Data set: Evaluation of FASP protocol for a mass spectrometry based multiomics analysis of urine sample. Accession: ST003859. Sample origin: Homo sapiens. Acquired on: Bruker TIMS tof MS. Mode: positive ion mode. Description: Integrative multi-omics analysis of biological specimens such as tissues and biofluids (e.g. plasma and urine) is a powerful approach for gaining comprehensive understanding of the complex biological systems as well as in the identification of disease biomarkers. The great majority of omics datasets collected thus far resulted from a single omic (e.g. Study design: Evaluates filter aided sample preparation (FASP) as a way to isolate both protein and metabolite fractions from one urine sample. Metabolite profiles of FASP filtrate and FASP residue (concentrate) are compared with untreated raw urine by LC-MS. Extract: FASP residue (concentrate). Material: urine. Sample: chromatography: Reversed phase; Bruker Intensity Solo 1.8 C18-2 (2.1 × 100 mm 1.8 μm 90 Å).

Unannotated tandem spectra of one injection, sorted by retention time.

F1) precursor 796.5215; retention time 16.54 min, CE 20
43.0546 5%; 70.0207 4%; 146.9795 9%; 184.0721 100%; 185.0775 12%; 592.5854 3%; 611.4684 4%; 653.5987 5%; 726.5504 6%; 727.5673 4%
751.5717 4%; 758.5643 8%; 766.5186 5%; 779.5367 4%; 780.5496 7%; 781.5493 5%; 782.5555 4%; 783.5696 5%; 784.5693 4%; 794.5589 5%
794.5966 5%; 796.5204 10%

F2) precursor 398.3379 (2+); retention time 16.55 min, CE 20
43.0550 25%; 45.0329 85%; 55.0539 25%; 57.0706 22%; 60.0450 22%; 60.0807 20%; 67.0529 43%; 81.0675 19%; 110.0944 23%; 121.0626 19%
147.0774 26%; 166.0615 25%; 184.0716 100%; 185.0748 19%; 207.0193 24%; 221.6213 24%; 250.2510 20%; 262.2896 31%; 264.2672 72%; 400.3726 23%
447.3376 19%; 479.3628 23%

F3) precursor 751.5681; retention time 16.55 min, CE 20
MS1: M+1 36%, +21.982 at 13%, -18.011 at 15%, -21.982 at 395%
41.0388 15%; 146.9815 50%; 163.1491 22%; 232.9157 18%; 262.2531 19%; 365.1063 16%; 369.3567 13%; 381.2240 13%; 390.2735 17%; 532.5369 19%
543.4960 18%; 568.4980 43%; 569.5063 18%; 570.5110 19%; 597.4886 14%; 635.4838 15%; 666.4794 27%; 693.4956 15%; 718.3384 17%; 725.5518 31%
726.5336 15%; 751.5646 100%

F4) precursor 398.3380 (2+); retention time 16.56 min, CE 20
43.0539 12%; 45.0331 21%; 55.0535 22%; 57.0699 42%; 59.0581 8%; 61.0406 18%; 69.0685 18%; 86.0965 7%; 108.0894 10%; 125.0005 16%
127.9827 10%; 184.0726 100%; 184.0969 7%; 186.0823 11%; 247.2013 10%; 262.2516 24%; 264.2667 34%; 265.2720 16%; 297.2772 9%; 321.2078 14%
326.3471 13%; 400.3314 11%

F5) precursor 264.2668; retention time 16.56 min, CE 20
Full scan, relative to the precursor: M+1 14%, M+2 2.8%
55.0532 100%; 72.9749 19%; 146.0238 19%

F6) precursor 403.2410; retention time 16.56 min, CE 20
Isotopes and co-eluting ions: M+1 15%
88.8806 6%; 122.0693 40%; 123.9852 6%; 125.0003 26%; 129.9905 19%; 138.9677 23%; 184.0739 94%; 206.0756 6%; 240.0747 32%; 264.2557 10%
265.2678 24%; 269.0449 26%; 278.2828 17%; 284.2611 29%; 287.0205 31%; 289.0824 15%; 320.1160 26%; 356.1825 20%; 390.9395 17%; 400.0009 6%
403.2439 100%

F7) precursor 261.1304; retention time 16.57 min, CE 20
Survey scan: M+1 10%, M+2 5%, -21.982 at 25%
91.0553 100%; 217.1082 67%; 248.1591 17%

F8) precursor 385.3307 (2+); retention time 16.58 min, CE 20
43.0545 58%; 45.5315 3%; 57.0698 35%; 71.0861 17%; 82.0652 16%; 109.1000 20%; 125.9945 6%; 157.1020 11%; 173.3277 9%; 184.0729 100%
212.0864 15%; 236.2351 10%; 262.2531 8%; 263.2528 12%; 263.6850 4%; 264.2668 65%; 265.2710 10%; 266.1650 14%; 327.0741 9%; 402.2323 9%
405.2272 6%; 430.3130 6%

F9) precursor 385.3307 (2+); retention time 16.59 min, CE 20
57.0694 48%; 82.0716 31%; 86.0951 18%; 124.9987 44%; 151.1490 28%; 153.7197 7%; 184.0730 100%; 236.2405 15%; 264.2678 97%; 265.3095 34%
293.7565 7%; 311.2924 26%; 311.3387 7%; 341.3599 21%; 515.1957 14%; 763.5970 7%

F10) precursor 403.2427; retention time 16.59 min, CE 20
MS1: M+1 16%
77.0378 6%; 184.0732 80%; 210.0521 31%; 236.0501 17%; 269.2659 26%; 278.0857 23%; 296.1558 30%; 310.1584 6%; 330.2506 22%; 348.3470 6%
357.8331 6%; 362.9136 12%; 401.4230 6%; 403.2420 100%

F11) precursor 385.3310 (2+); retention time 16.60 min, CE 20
43.0537 18%; 45.0368 8%; 57.0692 12%; 81.0702 16%; 88.0384 14%; 92.7627 3%; 101.6142 3%; 122.5612 3%; 124.9974 26%; 166.0633 11%
184.0728 100%; 185.0786 11%; 264.2680 19%; 351.1419 10%; 372.3496 3%; 556.4733 3%; 604.1816 3%; 626.4072 3%

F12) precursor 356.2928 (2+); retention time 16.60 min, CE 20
43.0535 44%; 45.0346 61%; 89.0597 54%; 124.9997 100%; 158.0091 10%; 166.0617 30%; 184.0728 59%; 214.6142 10%; 262.2505 68%; 263.2597 46%
264.2677 31%; 270.0121 47%; 275.1448 40%; 339.2698 47%; 339.3793 24%; 358.1539 57%; 358.9734 30%; 398.0042 10%; 589.7543 10%; 624.1434 10%
678.2373 10%

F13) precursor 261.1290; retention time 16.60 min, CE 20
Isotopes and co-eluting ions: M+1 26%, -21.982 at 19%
55.0171 69%; 55.9600 14%; 207.2663 12%; 261.1295 100%

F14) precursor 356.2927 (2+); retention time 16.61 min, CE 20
44.0495 39%; 45.0324 25%; 55.0545 20%; 57.0688 24%; 67.0556 17%; 73.0271 20%; 86.0963 29%; 95.0845 16%; 108.0798 21%; 110.0976 17%
124.9993 52%; 129.9926 4%; 184.0396 9%; 184.0736 100%; 203.1420 19%; 255.9153 4%; 258.0809 4%; 262.2526 27%; 275.1607 32%; 358.1241 18%
462.4295 12%; 529.6063 4%

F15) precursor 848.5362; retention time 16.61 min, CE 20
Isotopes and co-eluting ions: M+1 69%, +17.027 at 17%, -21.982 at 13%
137.1307 23%; 146.9814 54%; 184.0723 86%; 185.0739 18%; 341.2084 17%; 486.2345 20%; 496.2462 16%; 575.4996 25%; 597.4861 50%; 657.4330 17%
664.4993 22%; 664.5627 22%; 665.5040 40%; 667.5215 30%; 719.5715 17%; 721.4774 42%; 723.4991 27%; 780.5430 58%; 781.3447 17%; 791.5090 16%
846.5511 19%; 848.5401 100%

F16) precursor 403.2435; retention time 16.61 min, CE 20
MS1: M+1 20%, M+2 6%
55.0534 11%; 109.1024 11%; 124.9987 12%; 134.8541 3%; 173.0599 18%; 175.1465 11%; 184.0703 14%; 185.0571 12%; 202.9987 19%; 215.0774 11%
228.9062 16%; 275.2496 9%; 283.2621 13%; 325.2064 3%; 403.2430 100%

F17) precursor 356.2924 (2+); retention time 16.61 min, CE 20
41.0381 35%; 43.0539 44%; 45.0332 31%; 57.0697 20%; 58.7480 6%; 59.9904 31%; 60.0807 26%; 87.1023 19%; 97.8846 5%; 124.9992 23%
166.1586 23%; 184.0732 92%; 185.3363 6%; 225.0963 16%; 236.2666 17%; 255.2503 30%; 262.2516 100%; 264.2668 64%; 312.3263 18%; 359.0129 8%
359.2384 17%; 438.8942 22%

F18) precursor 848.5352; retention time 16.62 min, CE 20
146.9800 100%; 162.9547 20%; 184.0744 21%; 220.1730 21%; 406.3277 17%; 465.2279 19%; 504.3394 21%; 575.5033 23%; 597.4836 67%; 663.4910 31%
664.4948 24%; 664.5640 17%; 665.5091 71%; 665.5342 17%; 721.4725 45%; 780.5492 55%; 781.5536 28%; 828.5995 22%; 846.5178 27%; 846.6046 16%
846.6317 19%; 848.5291 36%

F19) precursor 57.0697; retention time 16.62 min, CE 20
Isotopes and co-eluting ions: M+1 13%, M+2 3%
56.3315 100%

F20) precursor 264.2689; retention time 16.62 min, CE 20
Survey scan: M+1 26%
70.0638 91%; 70.4079 27%; 112.7536 27%; 119.0837 100%; 151.9322 27%; 170.2823 27%; 197.3656 27%

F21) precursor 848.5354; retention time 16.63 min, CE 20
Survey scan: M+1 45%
146.9811 67%; 184.0713 71%; 456.1776 21%; 465.2382 22%; 466.2354 24%; 597.4860 39%; 598.4890 21%; 626.6587 22%; 663.5526 21%; 665.5110 59%
666.5564 25%; 668.5906 25%; 721.4818 25%; 751.5679 35%; 780.5506 89%; 781.5459 54%; 782.5528 31%; 782.7170 21%; 789.5012 60%; 829.6401 22%
846.6319 21%; 848.5451 100%

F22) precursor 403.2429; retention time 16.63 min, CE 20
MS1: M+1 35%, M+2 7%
57.0727 30%; 83.0842 31%; 87.0089 27%; 98.9853 16%; 107.0839 25%; 127.0015 24%; 161.8991 5%; 184.0730 17%; 228.9039 22%; 232.0611 26%
252.2413 5%; 262.2522 10%; 264.2842 12%; 276.1546 14%; 322.1439 21%; 340.3530 28%; 362.2528 5%; 381.2518 17%; 403.2420 100%

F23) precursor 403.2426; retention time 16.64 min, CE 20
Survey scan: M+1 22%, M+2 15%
57.0770 16%; 72.0754 29%; 83.0857 32%; 98.9851 19%; 122.9688 23%; 158.8261 6%; 184.0750 64%; 219.0797 10%; 329.7344 6%; 336.0316 6%
380.9300 19%; 403.2435 100%

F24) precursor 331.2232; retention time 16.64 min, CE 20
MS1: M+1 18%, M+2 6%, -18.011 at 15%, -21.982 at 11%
44.9722 17%; 58.0657 66%; 213.1890 17%; 308.2791 17%; 331.2242 100%

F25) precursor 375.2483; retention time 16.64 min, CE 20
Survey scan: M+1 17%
296.1224 5%; 313.2021 6%; 375.2487 100%

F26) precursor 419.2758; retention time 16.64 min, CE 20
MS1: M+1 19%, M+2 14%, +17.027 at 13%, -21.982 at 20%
41.0418 11%; 53.0389 10%; 71.0861 20%; 149.1821 3%; 154.9634 10%; 166.0633 11%; 184.0708 11%; 216.9233 15%; 256.0243 13%; 343.2003 14%
419.2717 100%

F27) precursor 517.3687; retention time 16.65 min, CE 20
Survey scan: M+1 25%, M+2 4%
149.1341 16%; 292.0807 3%; 302.8775 3%; 365.9778 3%; 465.3511 13%; 517.3699 100%

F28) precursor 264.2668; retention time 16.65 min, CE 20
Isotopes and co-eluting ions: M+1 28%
54.9039 18%; 80.0480 100%; 80.9729 18%; 225.9929 18%

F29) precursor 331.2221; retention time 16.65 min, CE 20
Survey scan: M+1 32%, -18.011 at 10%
45.0334 47%; 92.9718 8%; 140.8549 8%; 240.9381 25%; 331.2207 100%

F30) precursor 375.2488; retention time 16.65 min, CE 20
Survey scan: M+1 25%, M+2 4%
60.0443 7%; 184.0713 5%; 296.1243 5%; 316.1919 4%; 375.2506 100%

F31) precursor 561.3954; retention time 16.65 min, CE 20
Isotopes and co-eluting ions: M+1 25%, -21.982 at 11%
223.1714 11%; 231.1912 4%; 262.2437 13%; 301.2134 10%; 393.1932 6%; 481.2879 2%; 509.2327 9%; 550.7053 7%; 550.8047 10%; 561.3965 100%

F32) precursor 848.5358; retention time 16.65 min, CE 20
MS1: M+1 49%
57.0809 21%; 146.9815 93%; 162.9513 30%; 184.0718 77%; 185.0776 41%; 309.2816 27%; 464.3815 38%; 575.5030 36%; 596.5331 23%; 597.4823 47%
598.4781 35%; 599.5017 33%; 600.5020 26%; 644.4290 21%; 663.4917 21%; 664.5566 31%; 665.5117 57%; 666.5099 33%; 673.5056 25%; 780.5499 100%
781.5545 23%; 848.5472 40%

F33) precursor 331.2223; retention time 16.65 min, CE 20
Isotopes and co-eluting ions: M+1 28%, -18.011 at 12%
43.0531 100%; 60.0451 60%; 182.1651 9%; 227.8568 32%; 240.2674 32%; 331.2233 19%

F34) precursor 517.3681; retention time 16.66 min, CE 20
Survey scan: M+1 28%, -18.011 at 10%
132.9840 15%; 149.0960 15%; 221.2266 2%; 296.9276 2%; 347.7723 4%; 517.3667 100%

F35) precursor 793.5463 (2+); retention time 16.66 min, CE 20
71.0874 12%; 86.0963 8%; 146.9812 32%; 162.9566 8%; 172.5269 8%; 184.0721 100%; 597.4844 15%; 598.4824 13%; 599.4942 11%; 606.5510 10%
725.5524 18%; 737.4491 9%; 753.5862 8%; 780.5451 28%; 781.5538 11%; 782.5609 8%; 796.5198 16%; 796.5980 9%; 805.5532 8%; 808.5799 22%
809.6510 8%; 810.6530 11%

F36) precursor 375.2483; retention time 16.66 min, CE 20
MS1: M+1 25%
54.8981 2%; 69.0690 8%; 103.8572 2%; 127.0365 11%; 297.1277 8%; 375.2476 100%

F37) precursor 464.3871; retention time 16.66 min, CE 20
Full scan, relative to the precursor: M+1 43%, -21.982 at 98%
40.9596 4%; 44.0502 17%; 57.0702 9%; 124.0989 2%; 184.0728 8%; 196.0959 2%; 285.0927 7%; 322.0430 7%; 367.9801 2%; 368.1030 7%
387.0807 12%; 426.3158 2%; 446.3165 4%; 448.3492 5%; 462.7946 4%; 464.3870 100%

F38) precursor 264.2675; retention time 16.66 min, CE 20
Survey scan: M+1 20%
58.0643 100%; 152.5372 13%

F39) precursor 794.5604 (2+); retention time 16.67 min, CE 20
125.1469 7%; 146.9819 17%; 184.0729 100%; 575.4990 12%; 597.4822 8%; 613.4781 8%; 721.4706 10%; 725.5488 14%; 738.4510 8%; 758.5671 8%
780.5524 17%; 781.5481 16%; 782.5550 11%; 792.5760 13%; 794.5579 8%; 796.5236 33%; 796.5708 9%; 796.6212 9%; 797.5236 7%; 797.6132 8%
808.5776 17%; 809.5889 8%

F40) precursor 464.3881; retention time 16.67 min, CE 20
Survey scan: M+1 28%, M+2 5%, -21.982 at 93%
75.0259 1%; 83.0083 4%; 143.0425 3%; 152.0290 1%; 183.0787 4%; 183.1465 1%; 212.0431 1%; 266.7936 1%; 297.2391 1%; 333.0448 1%
347.1360 4%; 366.1010 3%; 387.0771 8%; 433.1972 1%; 453.7434 1%; 464.3876 100%

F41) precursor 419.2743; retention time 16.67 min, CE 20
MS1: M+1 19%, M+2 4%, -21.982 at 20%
71.0858 7%; 134.0724 6%; 162.0652 7%; 170.9953 10%; 184.9314 4%; 224.9712 3%; 293.1338 11%; 303.2160 4%; 320.3665 1%; 333.1677 4%
337.4016 1%; 401.2562 6%; 417.4078 1%; 419.2736 100%

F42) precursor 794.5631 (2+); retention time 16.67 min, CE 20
109.1002 10%; 124.9986 10%; 146.9819 49%; 184.0728 100%; 185.0772 23%; 542.4847 10%; 543.4944 10%; 575.4991 20%; 597.4843 12%; 603.5356 14%
613.4874 12%; 725.5573 11%; 735.4478 11%; 758.5667 12%; 780.5466 30%; 781.5490 13%; 792.5818 14%; 796.5168 21%; 796.5752 17%; 797.5201 13%
798.5588 13%; 842.9899 11%

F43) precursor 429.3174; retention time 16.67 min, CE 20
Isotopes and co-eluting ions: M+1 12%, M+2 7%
55.0157 4%; 110.8822 4%; 125.0037 27%; 164.8963 27%; 226.9457 25%; 325.3087 23%; 429.3174 100%

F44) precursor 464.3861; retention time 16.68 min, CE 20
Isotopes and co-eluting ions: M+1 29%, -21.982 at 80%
55.0532 7%; 158.1043 10%; 241.1064 2%; 286.0021 6%; 365.0972 6%; 374.2473 9%; 381.0618 2%; 387.0799 5%; 405.0934 9%; 452.8235 8%
464.3866 100%

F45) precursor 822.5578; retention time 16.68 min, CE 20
124.9990 15%; 146.9801 38%; 184.0729 100%; 604.5387 9%; 637.4660 21%; 638.4780 11%; 638.5853 20%; 639.4973 23%; 640.4142 8%; 640.5970 8%
641.5121 9%; 650.5900 9%; 749.5040 9%; 776.5859 9%; 780.4863 8%; 804.5519 9%; 807.6315 9%; 808.5853 13%; 820.5394 11%; 820.5957 9%
820.6169 9%; 822.5660 9%

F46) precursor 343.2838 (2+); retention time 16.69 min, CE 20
41.0385 23%; 43.0549 13%; 44.0148 9%; 45.0325 15%; 51.0232 9%; 55.0533 13%; 57.0698 37%; 60.0807 41%; 60.0906 17%; 67.0555 12%
71.0859 24%; 79.0537 12%; 83.0850 14%; 104.1058 11%; 124.9986 18%; 184.0710 100%; 260.1348 14%; 262.2536 10%; 264.2660 54%; 265.2704 15%
267.2871 9%; 402.2805 10%

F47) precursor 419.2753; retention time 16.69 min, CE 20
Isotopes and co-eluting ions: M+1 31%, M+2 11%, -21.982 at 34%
41.0398 12%; 61.0114 2%; 111.1306 2%; 119.0854 6%; 124.9969 9%; 144.9832 11%; 161.9491 2%; 189.2209 3%; 207.0352 7%; 216.9208 8%
278.0255 2%; 321.7182 2%; 401.2404 5%; 417.0337 2%; 419.2735 100%

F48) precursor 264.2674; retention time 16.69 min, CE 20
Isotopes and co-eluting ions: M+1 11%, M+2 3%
112.2568 100%

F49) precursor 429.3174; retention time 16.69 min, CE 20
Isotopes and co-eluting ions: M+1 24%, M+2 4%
158.9114 14%; 158.9651 5%; 222.1954 3%; 259.1819 4%; 311.2582 13%; 319.1930 7%; 325.3049 13%; 429.3165 100%

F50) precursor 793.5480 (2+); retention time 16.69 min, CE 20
146.9818 32%; 163.1475 8%; 175.1089 9%; 184.0716 100%; 543.4914 17%; 575.4952 12%; 596.5335 8%; 597.4852 9%; 652.5978 10%; 669.4899 8%
725.5458 11%; 752.5726 11%; 758.5676 10%; 773.5091 10%; 780.5469 19%; 781.5493 25%; 795.5422 8%; 795.6228 8%; 796.5372 13%; 796.6100 9%
797.5974 12%; 804.5515 12%

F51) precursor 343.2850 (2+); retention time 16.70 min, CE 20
41.0384 16%; 45.0334 11%; 57.0701 13%; 59.0594 13%; 65.0383 16%; 69.0679 15%; 71.0848 10%; 79.6609 3%; 81.0566 11%; 81.0689 9%
83.0850 15%; 124.9980 23%; 184.0725 100%; 186.0788 12%; 224.1705 9%; 262.2533 11%; 264.2670 57%; 264.3053 3%; 265.2708 9%; 284.2840 7%
297.1284 8%; 345.2362 12%

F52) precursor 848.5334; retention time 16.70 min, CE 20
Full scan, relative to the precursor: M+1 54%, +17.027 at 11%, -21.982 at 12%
71.0899 21%; 146.9804 100%; 162.9539 24%; 184.0720 79%; 247.2537 20%; 465.2343 17%; 575.4980 40%; 576.5017 22%; 597.4810 59%; 598.4742 22%
599.4863 24%; 665.5081 21%; 721.4726 18%; 725.5546 17%; 780.5444 43%; 781.4540 18%; 781.5460 23%; 782.5626 34%; 790.4949 25%; 818.6134 18%
846.6221 25%; 848.5300 100%

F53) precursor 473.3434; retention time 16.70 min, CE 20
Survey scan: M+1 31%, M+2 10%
57.0819 2%; 110.9153 2%; 142.0866 7%; 142.9401 9%; 195.1355 5%; 197.0831 2%; 270.9816 5%; 284.1837 5%; 310.8308 8%; 311.2223 2%
361.2362 4%; 453.4426 7%; 455.3346 5%; 473.3415 100%

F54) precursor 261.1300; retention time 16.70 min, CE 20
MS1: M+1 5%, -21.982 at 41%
204.1400 83%; 222.2165 21%; 261.1283 100%

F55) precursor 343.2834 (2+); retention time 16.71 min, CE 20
41.0382 52%; 44.1731 5%; 45.0347 27%; 51.9947 18%; 57.0697 48%; 58.0632 10%; 58.4207 6%; 71.0875 18%; 86.0872 7%; 86.0965 17%
113.1325 19%; 121.1003 12%; 124.9984 16%; 126.0026 11%; 141.0375 22%; 184.0706 100%; 184.0918 20%; 185.0539 8%; 186.0760 13%; 191.8515 16%
264.2661 61%; 265.2708 18%

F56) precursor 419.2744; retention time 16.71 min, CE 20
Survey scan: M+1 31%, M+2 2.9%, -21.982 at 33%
55.0536 5%; 57.0721 13%; 147.0016 9%; 263.0593 15%; 303.2137 14%; 312.0102 3%; 320.2372 14%; 366.9887 3%; 419.2750 100%

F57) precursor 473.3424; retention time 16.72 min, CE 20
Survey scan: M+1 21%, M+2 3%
43.0184 17%; 120.1338 4%; 225.1260 17%; 240.2397 8%; 255.2155 4%; 305.1554 17%; 449.0750 4%; 473.3409 100%

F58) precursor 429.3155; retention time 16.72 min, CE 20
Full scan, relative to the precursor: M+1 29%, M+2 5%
71.0860 20%; 129.0536 14%; 159.1012 10%; 162.9443 18%; 171.8241 4%; 184.0705 9%; 205.0368 9%; 249.2170 10%; 296.1919 24%; 300.9904 15%
315.7024 4%; 326.3102 18%; 429.3152 100%

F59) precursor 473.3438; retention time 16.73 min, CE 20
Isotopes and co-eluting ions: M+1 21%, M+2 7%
45.0333 11%; 71.0874 12%; 148.9234 10%; 167.1080 10%; 192.1366 8%; 228.0484 2%; 257.1824 6%; 311.2197 10%; 419.2383 5%; 473.3425 100%

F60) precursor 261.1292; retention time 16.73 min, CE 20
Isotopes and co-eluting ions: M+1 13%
173.0937 26%; 261.1305 100%

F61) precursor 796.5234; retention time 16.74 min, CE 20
86.0970 9%; 104.1053 6%; 109.1003 6%; 124.9981 13%; 146.9804 11%; 162.9556 6%; 184.0722 100%; 543.4931 6%; 599.5002 8%; 625.5068 6%
626.5739 6%; 692.5021 6%; 723.4830 9%; 755.4483 5%; 758.5661 10%; 759.5826 5%; 780.5486 9%; 781.5450 9%; 782.5581 6%; 783.5650 7%
794.6017 5%; 796.5206 23%

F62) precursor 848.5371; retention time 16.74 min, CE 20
55.0551 22%; 86.0948 25%; 124.9984 20%; 146.9807 100%; 147.1157 19%; 184.0737 28%; 542.4689 27%; 575.5042 28%; 578.2379 22%; 597.4842 79%
598.4787 22%; 599.4926 19%; 625.5074 19%; 664.4923 30%; 665.5061 72%; 668.5186 20%; 721.4720 32%; 780.5443 77%; 781.5483 27%; 826.5699 22%
846.5515 22%; 848.5372 45%

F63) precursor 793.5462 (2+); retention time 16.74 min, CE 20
56.0487 9%; 86.0964 22%; 124.9975 10%; 146.9825 29%; 184.0721 100%; 185.0761 8%; 300.2784 8%; 542.4872 13%; 570.5230 8%; 611.4518 9%
721.4747 8%; 725.5554 29%; 726.5489 11%; 779.5239 8%; 780.5441 36%; 781.5503 11%; 796.5259 14%; 796.5481 11%; 805.5466 9%; 806.5582 9%
808.5798 9%; 858.5689 8%
